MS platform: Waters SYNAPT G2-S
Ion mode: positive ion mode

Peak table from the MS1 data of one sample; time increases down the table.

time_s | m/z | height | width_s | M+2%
228 | 124.076 | 5.2e2 | 8 | -
228 | 155.117 | 5.1e2 | 4 | -
228 | 136.076 | 4.4e2 | 6 | -
229 | 138.102 | 8.0e2 | 9 | -
229 | 100.076 | 7.0e2 | 8 | -
229 | 171.079 | 4.3e2 | 3 | -
230 | 171.149 | 1.1e3 | 4 | -
230 | 128.018 | 8.9e2 | 36 | -
230 | 159.121 | 6.8e2 | 6 | -
232 | 120.101 | 1.1e3 | 5 | -
232 | 225.122 | 6.4e2 | 4 | -
232 | 102.091 | 4.4e2 | 4 | -
233 | 179.005 | 2.1e3 | 9 | -
233 | 188.074 | 8.6e2 | 5 | -
233 | 180.102 | 6.5e2 | 6 | -
234 | 145.133 | 1.1e3 | 5 | -
234 | 128.106 | 8.0e2 | 6 | -
234 | 284.330 | 7.1e2 | 28 | -
235 | 274.118 | 1.6e3 | 3 | -
235 | 152.070 | 6.6e2 | 9 | -
235 | 230.128 | 5.6e2 | 4 | -
236 | 159.113 | 4.5e2 | 8 | -
237 | 532.106 | 5.1e2 | 5 | -
237 | 157.063 | 4.3e2 | 5 | -
238 | 332.133 | 1.5e3 | 27 | -
238 | 218.139 | 1.3e3 | 6 | -
238 | 163.968 | 5.9e2 | 18 | -
238 | 407.093 | 5.1e2 | 5 | -
238 | 458.470 | 4.0e2 | 25 | -
239 | 191.118 | 8.4e2 | 8 | -
239 | 273.005 | 7.9e2 | 18 | -
239 | 168.149 | 6.8e2 | 6 | -
239 | 220.143 | 5.8e2 | 5 | -
240 | 773.074 | 1.8e3 | 26 | -
241 | 114.091 | 1.6e3 | 5 | -
241 | 398.032 | 5.7e2 | 8 | -
241 | 124.112 | 4.1e2 | 7 | -
242 | 346.221 | 1.8e3 | 7 | -
242 | 305.303 | 7.1e2 | 28 | -
242 | 284.332 | 5.4e2 | 8 | -
242 | 143.030 | 4.0e2 | 13 | -
244 | 150.058 | 1.1e3 | 17 | -
244 | 391.209 | 5.8e2 | 6 | -
244 | 288.983 | 4.9e2 | 17 | -
244 | 428.186 | 4.0e2 | 12 | -
245 | 133.032 | 1.2e3 | 18 | -
245 | 279.133 | 1.0e3 | 16 | -
245 | 124.087 | 5.9e2 | 13 | -
245 | 775.071 | 5.5e2 | 23 | -
245 | 160.038 | 5.3e2 | 15 | -
245 | 523.045 | 5.2e2 | 8 | -
246 | 398.020 | 1.1e3 | 16 | -
246 | 413.997 | 8.4e2 | 16 | -
246 | 254.149 | 6.7e2 | 4 | -
246 | 127.025 | 5.1e2 | 30 | -
246 | 189.018 | 4.9e2 | 13 | -
246 | 275.072 | 4.9e2 | 17 | -
246 | 183.113 | 4.2e2 | 10 | -
247 | 206.117 | 9.1e2 | 7 | -
247 | 136.039 | 7.0e2 | 14 | -
247 | 305.186 | 6.4e2 | 7 | -
247 | 209.128 | 6.1e2 | 7 | -
247 | 257.081 | 4.3e2 | 10 | -
247 | 220.044 | 4.2e2 | 10 | -
247 | 333.137 | 4.0e2 | 17 | -
248 | 174.112 | 2.2e3 | 12 | -
248 | 220.117 | 1.5e3 | 7 | -
248 | 133.076 | 1.3e3 | 19 | -
248 | 130.086 | 5.7e2 | 10 | -
248 | 120.044 | 5.6e2 | 11 | -
248 | 132.066 | 4.9e2 | 14 | -
248 | 307.200 | 4.7e2 | 7 | -
249 | 212.103 | 1.4e3 | 14 | -
249 | 262.164 | 1.1e3 | 9 | -
249 | 361.365 | 1.0e3 | 30 | -
249 | 437.103 | 8.4e2 | 7 | -
249 | 241.155 | 8.3e2 | 13 | -
249 | 124.024 | 7.2e2 | 20 | -
249 | 325.052 | 7.2e2 | 16 | -
249 | 287.160 | 6.4e2 | 15 | -
249 | 187.074 | 5.4e2 | 5 | -
249 | 228.170 | 5.3e2 | 5 | -
249 | 170.092 | 4.6e2 | 5 | -
249 | 184.095 | 4.2e2 | 5 | -
250 | 148.097 | 2.2e3 | 16 | -
250 | 789.047 | 1.1e3 | 4 | -
250 | 319.200 | 7.7e2 | 7 | -
250 | 202.108 | 6.8e2 | 7 | -
250 | 145.049 | 5.6e2 | 10 | -
250 | 188.127 | 4.3e2 | 11 | -
250 | 237.160 | 4.1e2 | 10 | -
251 | 414.004 | 2.3e3 | 5 | -
251 | 539.019 | 1.5e3 | 4 | -
251 | 163.978 | 1.1e3 | 4 | -
251 | 100.076 | 8.5e2 | 3 | -
251 | 483.137 | 5.2e2 | 5 | -
251 | 227.140 | 4.6e2 | 7 | -
251 | 416.002 | 4.3e2 | 6 | -
251 | 541.017 | 4.0e2 | 4 | -
252 | 341.026 | 2.2e3 | 4 | -
252 | 225.123 | 1.3e3 | 6 | 17
252 | 444.161 | 1.3e3 | 7 | -
252 | 164.995 | 6.1e2 | 5 | -
252 | 144.049 | 5.6e2 | 5 | -
252 | 348.930 | 5.0e2 | 4 | -
253 | 527.873 | 2.1e3 | 4 | -
253 | 368.898 | 5.9e2 | 4 | -
253 | 551.909 | 5.4e2 | 3 | -
253 | 390.935 | 5.4e2 | 4 | -
253 | 541.950 | 4.7e2 | 5 | -
254 | 462.879 | 2.3e3 | 5 | -
254 | 388.939 | 1.8e3 | 4 | -
254 | 821.802 | 1.6e3 | 3 | -
254 | 780.846 | 1.4e3 | 4 | -
254 | 625.849 | 1.3e3 | 4 | -
254 | 278.951 | 1.2e3 | 9 | -
254 | 427.134 | 9.4e2 | 8 | -
254 | 464.877 | 8.9e2 | 5 | -
254 | 288.014 | 8.3e2 | 8 | -
254 | 486.914 | 5.1e2 | 3 | -
254 | 250.983 | 4.9e2 | 6 | -
254 | 363.070 | 4.2e2 | 5 | -
255 | 617.875 | 1.9e3 | 7 | -
255 | 660.831 | 1.6e3 | 4 | -
255 | 421.923 | 1.2e3 | 7 | -
255 | 179.982 | 1.2e3 | 7 | -
255 | 392.906 | 9.8e2 | 10 | -
255 | 782.845 | 9.5e2 | 4 | -
255 | 323.947 | 9.2e2 | 7 | -
255 | 519.900 | 6.8e2 | 6 | -
255 | 682.868 | 5.8e2 | 4 | -
255 | 731.752 | 5.7e2 | 4 | -
255 | 376.928 | 5.7e2 | 10 | -
255 | 178.874 | 5.5e2 | 9 | -
255 | 770.892 | 5.0e2 | 13 | -
255 | 573.883 | 4.5e2 | 10 | -
255 | 280.949 | 4.1e2 | 10 | -
255 | 377.932 | 4.1e2 | 5 | -
255 | 423.920 | 4.1e2 | 7 | -
256 | 715.853 | 2.2e3 | 7 | 52
256 | 760.801 | 7.5e2 | 5 | -
256 | 465.091 | 4.7e2 | 11 | -
256 | 303.905 | 4.4e2 | 18 | -
256 | 813.832 | 4.4e2 | 7 | -
257 | 176.875 | 2.0e3 | 11 | -
257 | 619.874 | 9.2e2 | 7 | -
257 | 482.117 | 7.1e2 | 8 | -
257 | 512.872 | 6.2e2 | 10 | -
257 | 610.848 | 5.1e2 | 9 | -
257 | 413.154 | 4.0e2 | 8 | -
258 | 202.936 | 7.0e2 | 12 | -
258 | 375.936 | 6.7e2 | 9 | -
258 | 668.759 | 5.3e2 | 18 | -
258 | 544.842 | 4.8e2 | 10 | -
258 | 683.879 | 4.4e2 | 7 | -
260 | 597.836 | 1.6e3 | 15 | -
260 | 764.735 | 8.2e2 | 18 | 65
260 | 666.758 | 7.0e2 | 18 | -
261 | 265.111 | 1.8e3 | 6 | -
261 | 293.029 | 6.4e2 | 11 | -
262 | 238.913 | 1.9e3 | 16 | -
262 | 596.839 | 9.4e2 | 19 | -
262 | 642.816 | 5.5e2 | 7 | -
262 | 498.863 | 4.3e2 | 19 | -
263 | 435.872 | 4.2e2 | 10 | -
264 | 694.821 | 1.9e3 | 4 | -
264 | 568.782 | 4.4e2 | 13 | -
267 | 730.795 | 5.4e2 | 11 | -
268 | 436.864 | 4.0e2 | 9 | -
269 | 140.936 | 6.0e2 | 16 | -
271 | 695.880 | 1.1e3 | 4 | -
271 | 496.865 | 1.1e3 | 19 | -
271 | 669.871 | 8.9e2 | 7 | -
271 | 671.865 | 4.8e2 | 19 | -
271 | 568.779 | 4.7e2 | 3 | -
272 | 660.830 | 1.7e3 | 6 | -
272 | 760.806 | 1.2e3 | 6 | -
272 | 669.865 | 1.0e3 | 4 | -
272 | 375.936 | 8.2e2 | 3 | -
272 | 734.859 | 7.9e2 | 4 | -
272 | 597.904 | 7.2e2 | 4 | -
272 | 401.885 | 6.5e2 | 4 | -
272 | 191.982 | 5.0e2 | 5 | -
272 | 216.978 | 4.9e2 | 14 | -
273 | 562.854 | 2.0e3 | 5 | -
273 | 627.847 | 1.9e3 | 5 | -
273 | 723.826 | 1.6e3 | 4 | -
273 | 179.982 | 1.4e3 | 6 | -
273 | 264.999 | 1.1e3 | 8 | -
273 | 464.876 | 1.1e3 | 5 | -
273 | 278.951 | 9.7e2 | 6 | -
273 | 225.123 | 8.1e2 | 8 | -
273 | 303.974 | 6.5e2 | 6 | -
274 | 378.982 | 1.6e3 | 10 | -
274 | 368.968 | 1.5e3 | 5 | -
274 | 267.110 | 1.3e3 | 8 | -
274 | 788.821 | 1.2e3 | 6 | -
274 | 368.899 | 7.4e2 | 7 | -
274 | 531.937 | 7.3e2 | 5 | -
274 | 790.814 | 6.7e2 | 7 | -
